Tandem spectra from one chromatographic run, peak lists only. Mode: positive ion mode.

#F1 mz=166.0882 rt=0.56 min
dominant, >70%: 103.0548 120.0801
minor, 10-30%: 104.0584
trace, <10%: 91.0551 102.0466 105.0628 121.0822

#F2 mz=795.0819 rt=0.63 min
dominant, >70%: 644.0113
minor, 10-30%: 174.0531 729.9323
trace, <10%: 157.0769 157.1022 251.0120 362.9949 374.9393 393.9816 474.2215 539.9892 551.9309 602.0386 603.0277 622.0239 643.8340 645.0128 645.9838 653.8188 660.7990 670.1994 680.0485 709.9437 711.9265 713.9109 736.9393

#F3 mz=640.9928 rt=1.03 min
dominant, >70%: 602.0222
minor, 10-30%: 393.9742 518.0032 582.0172 603.0317
trace, <10%: 226.9291 244.9774 254.9403 262.1062 270.0080 271.9315 417.9705 433.9516 519.0176 520.0282 538.0240 540.0043 562.0100 597.4482 599.9461 601.9196 618.9641 619.9600 637.9651 641.0013

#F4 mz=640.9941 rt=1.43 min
dominant, >70%: 602.0245
minor, 10-30%: 518.0089 540.0142 542.0111 582.0272 603.0262
trace, <10%: 226.9682 282.0974 322.9757 324.3129 335.9562 340.2354 393.9619 415.9678 435.9866 455.9941 456.9951 463.8271 515.0471 537.9564 538.0170 541.0042 552.2554 562.0175 617.9813 619.9523 631.9977 637.9719

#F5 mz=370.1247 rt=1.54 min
dominant, >70%: 221.1084
major, 30-70%: 322.1543
minor, 10-30%: 222.1067 247.1250 271.9395 333.9524 355.9552
trace, <10%: 120.0764 125.9978 183.9480 229.0972 243.9447 247.9416 249.9265 249.9630 264.9978 269.0685 269.9375 270.9809 276.9818 313.9442 314.9527 317.9618 323.1606 324.1175 348.8479 351.9737 353.9595

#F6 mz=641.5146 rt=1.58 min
dominant, >70%: 602.0251
minor, 10-30%: 393.9656 518.0201 603.0259 637.9794 639.9720
trace, <10%: 121.9994 185.9462 245.9345 268.0940 269.9388 291.9452 352.9612 353.9665 385.0170 435.9929 455.9875 477.9900 522.0021 538.0079 540.0015 562.0082 562.1436 582.0193 599.9562 617.9577 619.9620 622.0108

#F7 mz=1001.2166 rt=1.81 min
dominant, >70%: 136.0746
minor, 10-30%: 84.0834 105.0685 120.0665 133.0580 137.0816 181.0974 244.0946 996.4019
trace, <10%: 129.0679 129.1016 171.0792 184.0744 199.0733 216.1005 223.1072 226.1159 227.0697 245.0958 319.1267 622.0477 972.1710 978.2163 983.8019 995.6065 995.7975 996.1995 997.9879

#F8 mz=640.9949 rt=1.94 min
dominant, >70%: 602.0228
minor, 10-30%: 518.0020 603.0388
trace, <10%: 144.9813 181.0237 254.9357 268.9915 298.9342 300.1690 336.1604 339.2200 371.9626 391.9728 393.9738 434.9831 453.9966 455.9829 520.0074 538.0294 540.0127 562.0201 582.0214 583.0392 604.0274 617.9706 619.9760 622.0403 640.9991

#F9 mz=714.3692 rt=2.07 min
dominant, >70%: 110.0713 263.1416
major, 30-70%: 186.1237
minor, 10-30%: 141.1035 155.0868 166.0633 169.0941 187.1268 209.1018 212.1397 213.0836 214.1123 219.1242 225.0985 235.1187 253.0982 264.1412 284.1061 310.1374 322.1564 333.1648 334.1816 350.1470 351.1770 421.1826 492.2265 622.0129 655.2802

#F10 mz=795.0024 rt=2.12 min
dominant, >70%: 263.1396
major, 30-70%: 110.0694
minor, 10-30%: 264.1409 310.1445 382.1902 421.1862 443.2010 492.2195 540.0132 655.2887 709.9224 711.9150 729.9419 731.9324 793.3314
trace, <10%: 183.0689 185.0916 235.1178 273.1283 311.1303 322.1525 350.1493 381.2261 444.1999 496.2072 602.0060 656.2888 713.9311

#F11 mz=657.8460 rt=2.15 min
dominant, >70%: 263.1390
major, 30-70%: 110.0725 155.0842 213.0882
minor, 10-30%: 86.0986 127.0863 129.1015 197.1663 209.0999 264.1480 310.1382 350.1432 367.1622 400.2007 464.2179 492.2187 602.0109 629.3250
trace, <10%: 157.0990 187.1131 201.1204 214.0883 284.1054 331.1692 381.2151 421.1892 601.3301 655.2755

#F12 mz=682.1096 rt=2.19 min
dominant, >70%: 155.0823 263.1396
major, 30-70%: 110.0711 254.1511
minor, 10-30%: 127.0862 226.1562 264.1390 310.1412 350.1474 381.2153 421.1911 443.2034 464.2173 465.2208 492.2240 563.2883 655.2874
trace, <10%: 209.1031 235.1188 311.1430 313.1494 339.2334 367.1686 367.2271 382.1932 455.7776 552.2758 678.3060

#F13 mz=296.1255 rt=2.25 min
dominant, >70%: 210.0369
major, 30-70%: 296.1216
minor, 10-30%: 209.0303 211.0363 221.1106 253.0778
trace, <10%: 157.0360 158.9129 181.0868 183.0242 184.0274 185.0074 212.0333 221.0122 223.1073 227.0640 228.0553 247.0984 247.1256 265.0376 273.1432 279.0952 280.0907

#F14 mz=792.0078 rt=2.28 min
dominant, >70%: 263.1397
major, 30-70%: 110.0711
minor, 10-30%: 264.1432 310.1391 311.1379 464.2159 527.7378 577.2755
trace, <10%: 155.0837 209.1059 213.0885 283.1406 350.1476 372.1691 382.1763 400.1972 415.2097 421.7010 443.2028 492.2245 528.2488 528.7476 577.7787 655.2802 656.2948 705.3444 729.9343 792.0076

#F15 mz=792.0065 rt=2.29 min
dominant, >70%: 263.1393
major, 30-70%: 110.0716
minor, 10-30%: 264.1426 310.1405 311.1375 464.2153 527.7418 577.2733 792.0034
trace, <10%: 155.0836 213.0878 235.1191 283.1400 350.1467 382.1837 400.1990 415.2085 421.1851 421.7000 443.2046 492.2238 528.2434 577.7779 615.7917 655.2815 770.7458 771.0850 780.4094

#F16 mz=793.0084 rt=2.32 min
dominant, >70%: 263.1393
major, 30-70%: 110.0718
minor, 10-30%: 264.1426 310.1415 311.1369 464.2159 527.7445 577.2742 577.7772
trace, <10%: 155.0827 213.0885 283.1394 350.1495 367.1650 372.1689 382.1827 400.1995 415.2072 421.1849 421.7016 443.2025 492.2198 528.2436 615.7960 655.2828 705.3332 780.0811 780.4120

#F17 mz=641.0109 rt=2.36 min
dominant, >70%: 602.0229
minor, 10-30%: 393.9734 455.9933 518.0046 539.9998 582.0162 603.0244 617.9684 637.9720 641.0098
trace, <10%: 135.1095 213.9494 217.0477 273.9236 288.9315 307.9900 351.9772 352.9321 412.2928 488.8080 499.9763 542.0121 562.0197 581.0803 597.9620 616.0007 622.0322

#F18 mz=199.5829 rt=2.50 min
dominant, >70%: 183.0244
major, 30-70%: 139.0543 177.0590
minor, 10-30%: 102.9518 115.0520 128.9502 146.9623 153.9548 159.0253 165.0720 174.9740 178.0652 184.0221 185.0246 187.0299 195.9894 196.0748 198.0413

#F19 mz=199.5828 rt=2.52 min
dominant, >70%: 183.0254
major, 30-70%: 113.1068 139.0557 177.0556 196.0776
minor, 10-30%: 117.9357 159.0250 174.9703 178.0653 184.0322 185.0260 187.0177 188.0271 198.0386
trace, <10%: 74.9278 111.0929 113.0833 140.0426 146.9644 152.0641 166.0586 169.0633 179.0775 180.0884 190.9996 191.0652 194.0672

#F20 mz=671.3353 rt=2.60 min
dominant, >70%: 263.1380
major, 30-70%: 155.0827 225.1237 310.1358
minor, 10-30%: 110.0720 127.0862 136.0737 197.1254 213.0863 252.1393 264.1460 273.1381 301.1275 367.1660 367.2346 400.1999 418.2001 443.2169 466.2319 488.8924 563.2766 580.2631 602.0244
trace, <10%: 162.1037 254.1470 382.1833 622.0312 635.2988

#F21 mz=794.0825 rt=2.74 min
dominant, >70%: 213.0875
major, 30-70%: 339.2037
minor, 10-30%: 183.1486 211.1439 230.1188 231.0608 284.1267 285.1269 328.1147 399.1593 410.2371 443.1455 514.1774 711.9375 729.9297 763.9279 764.4225
trace, <10%: 169.0975 203.0692 208.1038 310.1111 340.2067 425.1359 515.1814 602.0342 622.0404 717.0729 764.9410

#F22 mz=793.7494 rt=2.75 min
dominant, >70%: 213.0886
major, 30-70%: 284.1237 339.2043
minor, 10-30%: 183.1516 185.0543 185.0893 197.1292 203.0662 211.1449 231.0560 298.1765 340.2090 443.1458 514.1752 763.9303 764.4235
trace, <10%: 101.0700 141.1050 169.1301 214.0930 228.1730 230.1168 285.1285 328.1182 399.1513 602.0253 622.3176 711.9243

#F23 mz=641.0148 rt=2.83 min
dominant, >70%: 602.0239
minor, 10-30%: 539.9950 582.0228 603.0262
trace, <10%: 125.9927 218.0587 247.1513 284.0028 286.1094 337.2097 338.0981 339.2337 346.9636 347.1452 358.9628 378.1917 401.2400 455.9831 518.0132 520.0031 521.9974 538.0164 542.0025 562.0153 595.1261 604.0369 619.9625 637.9852

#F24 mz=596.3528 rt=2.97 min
dominant, >70%: 345.1797 470.2656
major, 30-70%: 471.2656
minor, 10-30%: 344.1682 346.1852 596.3527
trace, <10%: 166.0876 180.1009 343.1624 472.2669 594.3298

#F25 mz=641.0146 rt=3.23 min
dominant, >70%: 602.0255
minor, 10-30%: 539.9995 562.0150 582.0136 603.0244
trace, <10%: 99.9940 186.9591 211.1260 227.9272 240.9069 297.1385 311.9545 313.2764 337.2173 348.9474 367.0648 417.9685 465.9559 499.9966 522.0074 529.1339 551.9615 583.0161 601.9155 617.9713 620.9369 622.0343 637.9889

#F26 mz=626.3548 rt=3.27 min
dominant, >70%: 623.0314
major, 30-70%: 624.0338
minor, 10-30%: 541.0090
trace, <10%: 414.3033 478.9937 540.0082 542.0130 559.0204 622.0293

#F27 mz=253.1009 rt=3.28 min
dominant, >70%: 182.0967
major, 30-70%: 183.1001
minor, 10-30%: 104.0479
trace, <10%: 105.0539 131.8848 140.9974 153.0506 185.9290 186.9347 198.9169 200.9037 208.0856 236.0769

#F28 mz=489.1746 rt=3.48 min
dominant, >70%: 443.1422
major, 30-70%: 136.9216 190.9546 345.1755 363.1853 407.1224 425.1319
minor, 10-30%: 154.9352 172.9431 192.9461 195.9603 208.9630 213.9723 327.1634 364.1972 408.1201 443.0989 444.1398 461.1508
trace, <10%: 135.1158 165.0569 177.9439 253.1949 270.2068 271.2169 346.1805 426.1332 445.1482

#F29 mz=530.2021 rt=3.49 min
dominant, >70%: 443.1399
major, 30-70%: 425.1325
minor, 10-30%: 136.9225 154.9329 172.9445 190.9551 213.9711 363.1859 407.1190 444.1432
trace, <10%: 174.9389 177.9482 195.9576 208.9658 327.1592 345.1820 408.1214 425.0902 426.1332 443.0846 445.1395 461.1581

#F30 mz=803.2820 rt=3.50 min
dominant, >70%: 262.8883
minor, 10-30%: 164.9225 271.2047
trace, <10%: 97.9955 142.9301 180.0937 181.0837 213.1629 232.0619 253.1978 264.8889 270.1895 284.1628 294.1953 413.1305 426.1824 533.1012 535.0101

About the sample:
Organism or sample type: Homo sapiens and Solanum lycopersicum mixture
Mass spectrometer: maXis
Material: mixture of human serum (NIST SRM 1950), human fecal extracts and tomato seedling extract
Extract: 70/30 methanol/water, SPE Oasis HLB
Serum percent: 100
Project: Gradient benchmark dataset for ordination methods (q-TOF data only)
